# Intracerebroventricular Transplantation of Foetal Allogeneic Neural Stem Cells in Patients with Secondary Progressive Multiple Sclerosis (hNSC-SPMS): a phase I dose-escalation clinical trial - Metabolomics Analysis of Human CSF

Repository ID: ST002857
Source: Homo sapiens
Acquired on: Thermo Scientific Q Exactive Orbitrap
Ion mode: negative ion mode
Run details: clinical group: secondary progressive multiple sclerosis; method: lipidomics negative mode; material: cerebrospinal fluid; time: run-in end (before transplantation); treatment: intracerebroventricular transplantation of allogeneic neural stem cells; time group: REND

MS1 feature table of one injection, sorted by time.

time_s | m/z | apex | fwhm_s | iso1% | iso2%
258 | 481.3024 | 9.6e3 | 5 | - | -
258 | 201.1128 | 9.3e3 | 17 | - | -
258 | 391.1921 | 9.3e3 | 15 | - | -
258 | 225.1858 | 8.7e3 | 15 | - | -
258 | 407.2658 | 4.8e4 | 75 | - | -
258 | 343.1919 | 1.9e4 | 65 | - | -
258 | 1017.8575 | 1.2e4 | 2 | - | -
258 | 281.1249 | 1.8e4 | 53 | - | -
258 | 471.3004 | 1.6e4 | 31 | - | -
258 | 357.0143 | 1.1e4 | 13 | - | -
258 | 441.2535 | 7.6e3 | 4 | - | -
259 | 305.1978 | 8.5e4 | 61 | 15 | 14
259 | 288.0310 | 6.7e4 | 65 | 13 | -
259 | 198.9071 | 5.4e4 | 62 | - | -
259 | 437.2090 | 3.6e4 | 57 | - | -
259 | 454.1723 | 1.4e4 | 27 | - | -
259 | 221.0669 | 1.4e4 | 76 | - | -
259 | 524.0813 | 9.2e3 | 24 | - | -
259 | 547.4226 | 2.8e4 | 60 | - | -
259 | 511.3586 | 2.1e4 | 36 | - | -
259 | 376.2969 | 1.2e4 | 28 | - | -
259 | 717.6141 | 1.1e4 | 15 | - | -
259 | 257.8193 | 8.4e3 | 6 | - | -
259 | 1073.8465 | 7.7e3 | 4 | - | -
260 | 376.1854 | 1.7e4 | 35 | - | -
260 | 455.2023 | 1.2e4 | 33 | - | -
260 | 164.8386 | 1.2e4 | 19 | - | -
260 | 194.9812 | 9.4e3 | 5 | - | -
260 | 218.9989 | 8.8e3 | 3 | - | -
260 | 205.9973 | 8.4e3 | 10 | - | -
260 | 291.2004 | 6.2e4 | 63 | - | -
260 | 1016.8545 | 1.1e4 | 15 | - | -
260 | 702.3371 | 1.1e4 | 23 | - | -
260 | 159.9045 | 1.0e4 | 13 | - | -
260 | 582.3784 | 1.0e4 | 6 | - | -
260 | 453.2715 | 9.9e3 | 4 | - | -
260 | 373.0636 | 9.5e3 | 23 | - | -
260 | 207.1386 | 9.1e3 | 25 | - | -
260 | 392.0743 | 6.9e3 | 3 | - | -
261 | 365.2661 | 1.9e4 | 33 | - | -
261 | 1027.8962 | 1.6e4 | 42 | - | -
261 | 165.0581 | 1.5e4 | 66 | - | -
261 | 512.3615 | 9.7e3 | 4 | - | -
261 | 187.1082 | 7.9e3 | 3 | - | -
261 | 467.2870 | 3.4e4 | 68 | - | -
261 | 166.9929 | 3.3e4 | 88 | - | -
261 | 301.0239 | 1.0e4 | 12 | - | -
262 | 265.1483 | 5.7e4 | 66 | - | -
262 | 312.1725 | 2.0e4 | 69 | - | -
262 | 391.3062 | 1.3e4 | 53 | - | -
262 | 408.2682 | 1.3e4 | 71 | - | -
262 | 325.1847 | 8.4e4 | 69 | - | -
262 | 375.2940 | 4.8e4 | 43 | - | -
262 | 573.1095 | 2.3e4 | 29 | - | -
262 | 292.2037 | 1.3e4 | 56 | - | -
262 | 282.2522 | 1.1e4 | 53 | - | -
262 | 361.9898 | 9.8e3 | 5 | - | -
262 | 187.0456 | 7.6e3 | 10 | - | -
263 | 206.9742 | 3.6e4 | 33 | - | -
263 | 157.9073 | 3.3e4 | 56 | - | -
263 | 510.3645 | 2.2e4 | 28 | - | -
263 | 200.9041 | 1.8e4 | 61 | - | -
263 | 391.3165 | 1.5e4 | 38 | - | -
263 | 455.1657 | 1.5e4 | 53 | - | -
263 | 196.8422 | 1.2e4 | 35 | - | -
263 | 199.0972 | 1.1e4 | 28 | - | -
263 | 243.1795 | 1.1e4 | 30 | - | -
263 | 203.0592 | 8.0e3 | 11 | - | -
263 | 702.5433 | 7.9e3 | 2 | - | -
263 | 159.9780 | 7.1e3 | 2 | - | -
263 | 572.1124 | 1.6e4 | 39 | - | -
263 | 468.2893 | 1.1e4 | 56 | - | -
263 | 179.0706 | 1.0e4 | 4 | - | -
263 | 218.0426 | 9.7e3 | 7 | - | -
263 | 695.3002 | 8.8e3 | 17 | - | -
263 | 250.1449 | 6.6e3 | 3 | - | -
264 | 647.1302 | 1.5e4 | 19 | - | -
264 | 548.4250 | 1.2e4 | 42 | - | -
264 | 1098.9584 | 1.1e4 | 30 | - | -
264 | 475.3838 | 9.9e3 | 8 | - | -
264 | 367.3585 | 7.9e3 | 6 | - | -
264 | 449.0985 | 7.8e3 | 3 | - | -
264 | 582.1051 | 7.2e3 | 4 | - | -
264 | 305.2160 | 2.2e4 | 62 | - | -
264 | 181.9521 | 1.7e4 | 36 | - | -
264 | 397.2448 | 1.5e4 | 43 | - | -
264 | 418.1961 | 1.3e4 | 31 | - | -
264 | 554.3468 | 1.3e4 | 19 | - | -
264 | 646.1317 | 1.2e4 | 28 | - | -
264 | 719.1496 | 1.0e4 | 10 | - | -
264 | 198.8394 | 8.7e3 | 6 | - | -
264 | 762.3948 | 8.3e3 | 3 | - | -
264 | 431.0331 | 8.2e3 | 7 | - | -
264 | 501.2055 | 4.3e4 | 28 | - | -
264 | 438.1772 | 1.4e4 | 28 | - | -
264 | 340.2035 | 1.1e4 | 25 | - | -
264 | 581.1410 | 8.5e3 | 6 | - | -
264 | 585.2860 | 8.2e3 | 13 | - | -
265 | 184.9266 | 7.0e4 | 65 | - | -
265 | 183.9302 | 2.1e4 | 41 | - | -
265 | 501.0877 | 1.6e4 | 31 | - | -
265 | 1028.8988 | 1.3e4 | 36 | - | -
265 | 478.2171 | 1.2e4 | 34 | - | -
265 | 365.2189 | 1.1e4 | 47 | - | -
265 | 615.2967 | 1.0e4 | 22 | - | -
265 | 596.1016 | 1.0e4 | 17 | - | -
265 | 425.2765 | 9.5e3 | 26 | - | -
265 | 347.9740 | 8.4e3 | 3 | - | -
265 | 413.1551 | 6.1e4 | 42 | - | -
265 | 859.7073 | 1.0e4 | 16 | - | -
265 | 231.1431 | 8.9e3 | 3 | - | -
265 | 161.9127 | 8.7e3 | 17 | - | -
266 | 417.3228 | 1.9e4 | 36 | - | -
266 | 300.0444 | 8.9e3 | 3 | - | -
266 | 228.1109 | 8.6e3 | 12 | - | -
266 | 177.0168 | 7.8e3 | 4 | - | -
266 | 489.2496 | 2.5e4 | 28 | - | -
266 | 173.8850 | 2.3e4 | 49 | - | -
266 | 761.3912 | 1.7e4 | 68 | - | -
266 | 574.1103 | 1.1e4 | 27 | - | -
266 | 191.0820 | 9.4e3 | 4 | - | -
266 | 171.0655 | 9.1e3 | 2 | - | -
266 | 155.9102 | 4.3e4 | 60 | - | -
266 | 273.9789 | 2.4e4 | 31 | - | -
266 | 181.0534 | 1.6e4 | 66 | - | -
266 | 567.2971 | 1.5e4 | 69 | - | -
266 | 216.8803 | 1.0e4 | 20 | - | -
266 | 793.3811 | 8.0e3 | 5 | - | -
266 | 243.1966 | 7.9e3 | 3 | - | -
266 | 257.8193 | 7.8e3 | 4 | - | -
267 | 137.0266 | 1.6e4 | 90 | - | -
267 | 197.1542 | 9.0e3 | 8 | - | -
267 | 127.0864 | 8.8e3 | 13 | - | -
267 | 142.0192 | 6.2e3 | 4 | - | -
267 | 719.1497 | 1.2e4 | 7 | - | -
267 | 289.0322 | 9.3e3 | 18 | - | -
267 | 197.1178 | 7.1e3 | 7 | - | -
267 | 198.8394 | 6.7e3 | 6 | - | -
268 | 126.9039 | 3.4e4 | 74 | - | -
268 | 701.3339 | 1.9e4 | 48 | - | -
268 | 371.1571 | 1.3e4 | 26 | - | -
268 | 162.8416 | 1.2e4 | 21 | - | -
268 | 361.9898 | 8.7e3 | 2 | - | -
268 | 194.9812 | 8.3e3 | 9 | - | -
268 | 311.1691 | 9.3e4 | 69 | - | -
268 | 478.2532 | 6.6e4 | 60 | - | -
268 | 477.2138 | 3.4e4 | 58 | - | -
268 | 173.9887 | 8.7e3 | 7 | - | -
268 | 453.2716 | 7.9e3 | 7 | - | -
268 | 743.3807 | 7.9e3 | 3 | - | -
268 | 227.9730 | 7.9e3 | 7 | - | -
269 | 412.1618 | 4.3e4 | 30 | - | -
269 | 519.2967 | 1.6e4 | 58 | - | -
269 | 454.2088 | 1.1e4 | 28 | - | -
269 | 254.2207 | 9.9e3 | 4 | - | -
269 | 285.1135 | 8.1e3 | 7 | - | -
269 | 225.9264 | 6.0e4 | 64 | - | -
269 | 223.3764 | 1.7e4 | 4 | - | -
269 | 159.9045 | 8.7e3 | 12 | - | -
269 | 244.1555 | 8.0e3 | 3 | - | -
269 | 581.1408 | 7.4e3 | 3 | - | -
270 | 179.9549 | 3.1e4 | 40 | - | -
270 | 447.1346 | 2.2e4 | 60 | - | -
270 | 479.2557 | 1.2e4 | 52 | - | -
270 | 164.0708 | 8.6e3 | 11 | - | -
271 | 209.0851 | 1.2e4 | 30 | - | -
271 | 215.1287 | 8.4e3 | 19 | - | -
271 | 139.0060 | 4.3e4 | 65 | - | -
271 | 453.1693 | 3.9e4 | 59 | - | -
271 | 527.2564 | 1.4e4 | 46 | - | -
271 | 236.9852 | 1.2e4 | 30 | - | -
271 | 197.9298 | 1.1e4 | 25 | - | -
271 | 490.2534 | 1.1e4 | 11 | - | -
271 | 279.1638 | 1.0e4 | 22 | - | -
271 | 255.8224 | 8.9e3 | 4 | - | -
271 | 215.0925 | 7.9e3 | 2 | - | -
271 | 301.1449 | 6.4e4 | 71 | 25 | -
271 | 548.4249 | 9.2e3 | 15 | - | -
271 | 655.1596 | 9.0e3 | 18 | - | -
271 | 145.0859 | 8.6e3 | 10 | - | -
272 | 222.9520 | 1.8e4 | 40 | - | -
272 | 859.7080 | 1.1e4 | 4 | - | -
272 | 464.2375 | 1.0e4 | 20 | - | -
272 | 279.2333 | 9.9e3 | 20 | - | -
272 | 186.9240 | 9.1e3 | 7 | - | -
272 | 659.3235 | 7.2e3 | 6 | - | -
272 | 205.0900 | 1.5e4 | 67 | - | -
272 | 204.1139 | 8.6e3 | 4 | - | -
273 | 293.1801 | 2.3e4 | 64 | - | -
273 | 326.1881 | 1.8e4 | 65 | - | -
273 | 171.0656 | 9.3e3 | 13 | - | -
273 | 425.0539 | 8.6e3 | 3 | - | -
273 | 219.1751 | 8.3e3 | 2 | - | -
273 | 250.0480 | 7.9e3 | 7 | - | -
273 | 206.0933 | 7.1e3 | 5 | - | -
273 | 277.1845 | 1.0e5 | 64 | 20 | -
273 | 227.1077 | 4.6e4 | 70 | - | -
273 | 387.0267 | 4.1e4 | 36 | - | -
273 | 297.1532 | 3.9e4 | 69 | - | -
273 | 309.1746 | 1.4e4 | 65 | - | -
273 | 239.2016 | 7.9e3 | 6 | - | -
273 | 155.0704 | 7.5e3 | 6 | - | -
274 | 414.1586 | 1.6e4 | 33 | - | -
274 | 346.0120 | 1.0e4 | 2 | - | -
274 | 218.9989 | 1.0e4 | 11 | - | -
274 | 199.1084 | 1.0e4 | 13 | - | -
274 | 200.1287 | 9.2e3 | 4 | - | -
274 | 305.0234 | 5.1e4 | 40 | - | -
274 | 361.9897 | 9.0e3 | 6 | - | -
274 | 243.1602 | 7.3e3 | 3 | - | -
274 | 453.2054 | 3.2e4 | 30 | - | -
274 | 469.0297 | 2.5e4 | 25 | - | -
274 | 551.0332 | 1.7e4 | 28 | - | -
274 | 485.0039 | 1.5e4 | 27 | - | -
274 | 649.0102 | 1.3e4 | 25 | - | -
274 | 301.0239 | 1.2e4 | 3 | - | -
274 | 320.9977 | 1.1e4 | 22 | - | -
274 | 633.0359 | 9.9e3 | 17 | - | -
274 | 618.4850 | 9.9e3 | 5 | - | -
274 | 215.0924 | 9.4e3 | 2 | - | -
274 | 203.0592 | 7.8e3 | 11 | - | -
275 | 299.2593 | 1.8e4 | 66 | - | -
275 | 135.0440 | 9.0e3 | 12 | - | -
275 | 179.0706 | 7.4e3 | 9 | - | -
275 | 171.8879 | 3.1e4 | 53 | - | -
275 | 168.9133 | 1.6e4 | 32 | - | -
275 | 243.0535 | 9.5e3 | 4 | - | -
275 | 243.1966 | 9.1e3 | 6 | - | -
275 | 284.1620 | 8.6e3 | 4 | - | -
275 | 481.3024 | 7.4e3 | 4 | - | -
276 | 177.9811 | 1.0e4 | 21 | - | -
276 | 373.0632 | 9.6e3 | 8 | - | -
276 | 285.1135 | 8.4e3 | 6 | - | -
276 | 512.3618 | 8.3e3 | 6 | - | -
276 | 146.8657 | 8.2e3 | 13 | - | -
276 | 375.1817 | 7.3e4 | 66 | - | -
276 | 152.9356 | 1.7e4 | 36 | - | -
276 | 239.1587 | 1.3e4 | 35 | - | -
276 | 339.2004 | 5.4e4 | 64 | - | -
276 | 210.9310 | 9.0e3 | 6 | - | -
276 | 391.1919 | 7.8e3 | 7 | - | -
276 | 859.7075 | 7.7e3 | 3 | - | -
277 | 263.9501 | 3.4e4 | 36 | - | -
277 | 719.3444 | 1.5e4 | 43 | - | -
277 | 502.2087 | 1.3e4 | 33 | - | -
277 | 596.1025 | 8.0e3 | 3 | - | -
277 | 210.0663 | 6.7e3 | 2 | - | -
277 | 417.1924 | 4.8e4 | 50 | - | -
277 | 288.9957 | 2.2e4 | 29 | - | -
277 | 594.3756 | 1.1e4 | 6 | - | -
277 | 647.1292 | 1.0e4 | 7 | - | -
277 | 449.2947 | 9.2e3 | 3 | - | -
277 | 719.1497 | 7.3e3 | 4 | - | -
277 | 597.1000 | 7.0e3 | 4 | - | -
278 | 503.2022 | 1.3e4 | 33 | - | -
278 | 232.9752 | 1.1e4 | 23 | - | -
278 | 773.6343 | 1.0e4 | 7 | - | -
278 | 228.1109 | 9.2e3 | 7 | - | -
278 | 206.0932 | 7.7e3 | 7 | - | -
278 | 582.3780 | 7.6e3 | 9 | - | -
278 | 242.1761 | 5.6e4 | 84 | - | -
278 | 211.9528 | 2.6e4 | 40 | - | -
278 | 257.1760 | 1.2e4 | 18 | - | -
278 | 131.0702 | 7.8e3 | 4 | - | -
278 | 214.1083 | 7.2e3 | 4 | - | -
279 | 159.1017 | 1.1e4 | 73 | - | -
279 | 126.0548 | 9.5e3 | 4 | - | -
279 | 511.2342 | 3.2e4 | 64 | 37 | -
279 | 285.2710 | 1.2e4 | 41 | - | -
279 | 128.0341 | 6.7e3 | 6 | - | -
279 | 664.9839 | 6.3e3 | 4 | - | -
280 | 463.2345 | 3.3e4 | 58 | 29 | -
280 | 567.0064 | 1.7e4 | 29 | - | -
280 | 403.0006 | 1.7e4 | 29 | - | -
280 | 265.9473 | 1.4e4 | 39 | - | -
280 | 162.8416 | 9.8e3 | 4 | - | -
280 | 227.9730 | 8.9e3 | 4 | - | -
280 | 330.2918 | 8.9e3 | 3 | - | -
280 | 720.3472 | 7.9e3 | 4 | - | -
280 | 497.1677 | 1.1e4 | 27 | - | -
280 | 554.3470 | 1.1e4 | 5 | - | -
281 | 359.1503 | 1.3e4 | 21 | - | -
281 | 290.9694 | 1.2e4 | 24 | - | -
281 | 201.1128 | 8.4e3 | 7 | - | -
281 | 161.9127 | 8.3e3 | 3 | - | -
281 | 704.5989 | 7.9e3 | 2 | - | -
281 | 468.2892 | 9.8e3 | 6 | - | -
281 | 154.9328 | 1.6e4 | 31 | - | -
281 | 164.8385 | 9.3e3 | 7 | - | -
282 | 195.9327 | 3.0e4 | 35 | - | -
282 | 194.9551 | 2.7e4 | 29 | - | -
282 | 243.8995 | 1.9e4 | 26 | - | -
282 | 320.9547 | 1.9e4 | 6 | - | -
282 | 192.9944 | 1.5e4 | 41 | - | -
282 | 279.0396 | 1.4e4 | 50 | - | -
282 | 306.9393 | 1.2e4 | 4 | - | -
282 | 170.9104 | 1.1e4 | 28 | - | -
282 | 163.8394 | 1.1e4 | 30 | - | -
282 | 189.8609 | 1.1e4 | 26 | - | -
282 | 191.8575 | 8.3e3 | 3 | - | -
282 | 176.9803 | 8.2e4 | 31 | 17 | 52
282 | 192.9581 | 7.9e4 | 31 | - | -
282 | 203.9996 | 6.3e4 | 29 | - | -
282 | 219.9773 | 6.2e4 | 28 | - | -
282 | 330.9838 | 3.3e4 | 2 | - | -
282 | 162.9645 | 2.9e4 | 35 | - | -
282 | 178.9423 | 2.4e4 | 31 | - | -
282 | 334.9704 | 2.3e4 | 4 | - | -
282 | 315.0065 | 2.2e4 | 4 | - | -
282 | 361.9900 | 1.8e4 | 4 | - | -
282 | 364.9888 | 1.7e4 | 4 | - | -
282 | 164.9624 | 1.6e4 | 39 | - | -
282 | 347.9741 | 1.6e4 | 4 | - | -
282 | 165.8365 | 1.5e4 | 33 | - | -
282 | 247.0137 | 1.4e4 | 25 | - | -
282 | 331.9964 | 1.3e4 | 2 | - | -
282 | 336.9677 | 1.2e4 | 3 | - | -
282 | 346.0123 | 1.1e4 | 2 | - | -
282 | 320.9904 | 1.0e4 | 2 | - | -
282 | 220.0139 | 1.0e4 | 5 | - | -
282 | 322.9524 | 1.0e4 | 2 | - | -
282 | 316.9670 | 8.6e3 | 2 | - | -
282 | 317.0038 | 7.2e3 | 3 | - | -
283 | 344.9995 | 7.8e4 | 3 | 16 | 14
283 | 329.0220 | 6.5e4 | 3 | 26 | 26
283 | 374.9928 | 5.2e4 | 3 | - | -
283 | 222.9768 | 5.2e4 | 3 | - | -
283 | 188.0096 | 3.6e4 | 5 | - | -
283 | 360.9772 | 2.5e4 | 2 | - | -
283 | 174.9917 | 2.3e4 | 3 | - | -
283 | 341.1094 | 1.6e4 | 4 | - | -
283 | 394.9819 | 1.6e4 | 2 | - | -
283 | 304.9782 | 1.5e4 | 3 | - | -
283 | 212.9476 | 1.4e4 | 4 | - | -
283 | 279.0759 | 1.2e4 | 4 | - | -
283 | 205.9973 | 1.1e4 | 14 | - | -
283 | 434.2185 | 9.9e3 | 17 | - | -
283 | 380.9663 | 8.6e3 | 2 | - | -
283 | 365.9897 | 7.5e3 | 2 | - | -
283 | 189.0069 | 4.6e4 | 7 | - | -
283 | 220.9957 | 4.0e4 | 5 | - | -
283 | 237.9924 | 3.9e4 | 4 | - | -
283 | 379.0043 | 3.1e4 | 3 | 37 | -
283 | 194.9813 | 2.8e4 | 4 | - | -
283 | 427.0027 | 1.6e4 | 3 | - | -
283 | 254.9978 | 1.4e4 | 2 | - | -
283 | 376.9879 | 1.0e4 | 4 | - | -
283 | 195.0177 | 9.5e3 | 2 | - | -
283 | 224.9739 | 9.1e3 | 2 | - | -
283 | 259.1219 | 8.6e3 | 4 | - | -
283 | 269.0134 | 6.2e4 | 3 | - | -
283 | 238.9898 | 4.7e4 | 4 | - | -
283 | 157.0348 | 3.5e4 | 5 | - | -
283 | 284.9909 | 3.2e4 | 3 | - | -
283 | 318.9943 | 2.8e4 | 4 | - | -
283 | 351.0168 | 2.3e4 | 3 | - | -
283 | 254.9487 | 2.3e4 | 4 | - | -
283 | 303.0228 | 2.1e4 | 2 | - | -
283 | 425.0408 | 1.8e4 | 2 | - | -
283 | 441.0179 | 1.7e4 | 3 | - | -
283 | 171.0142 | 1.4e4 | 24 | - | -
283 | 258.9843 | 1.3e4 | 2 | - | -
283 | 272.1508 | 9.8e3 | 8 | - | -
283 | 337.0014 | 7.3e3 | 2 | - | -
284 | 299.0066 | 7.6e4 | 3 | - | -
284 | 365.0323 | 4.6e4 | 2 | - | -
284 | 238.8919 | 4.1e4 | 3 | - | -
284 | 178.9500 | 3.0e4 | 2 | - | -
284 | 400.9989 | 2.8e4 | 3 | - | -
284 | 243.9532 | 2.4e4 | 10 | - | -
284 | 260.9540 | 2.4e4 | 2 | - | -
284 | 381.0108 | 2.2e4 | 2 | - | -
284 | 260.8739 | 2.2e4 | 3 | - | -
284 | 154.9465 | 2.1e4 | 3 | - | -
284 | 161.0097 | 1.9e4 | 3 | - | -
284 | 524.1124 | 1.9e4 | 30 | - | -
284 | 386.9831 | 1.9e4 | 2 | - | -
284 | 289.0070 | 1.9e4 | 2 | - | -
284 | 215.0046 | 1.7e4 | 3 | - | -
284 | 311.0017 | 1.7e4 | 3 | - | -
284 | 366.9949 | 1.4e4 | 2 | - | -
284 | 174.9540 | 1.4e4 | 30 | - | -
284 | 196.9939 | 1.4e4 | 4 | - | -
284 | 447.0354 | 1.3e4 | 5 | - | -
284 | 238.9690 | 1.3e4 | 4 | - | -
284 | 174.0013 | 1.2e4 | 15 | - | -
284 | 209.0042 | 1.2e4 | 3 | - | -
284 | 271.0111 | 1.1e4 | 2 | - | -
284 | 194.9279 | 1.1e4 | 2 | - | -
284 | 141.0523 | 4.1e4 | 13 | - | -
284 | 127.0001 | 2.7e4 | 3 | - | -
284 | 325.0171 | 2.5e4 | 3 | - | -
284 | 172.9572 | 2.3e4 | 3 | - | -
284 | 282.9486 | 2.0e4 | 4 | - | -
284 | 291.0079 | 1.7e4 | 3 | - | -
284 | 243.0138 | 1.7e4 | 2 | - | -
284 | 373.0109 | 1.3e4 | 5 | - | -
284 | 168.0020 | 1.1e4 | 3 | - | -
285 | 407.0203 | 1.5e4 | 6 | - | -
285 | 284.1701 | 1.1e4 | 15 | - | -
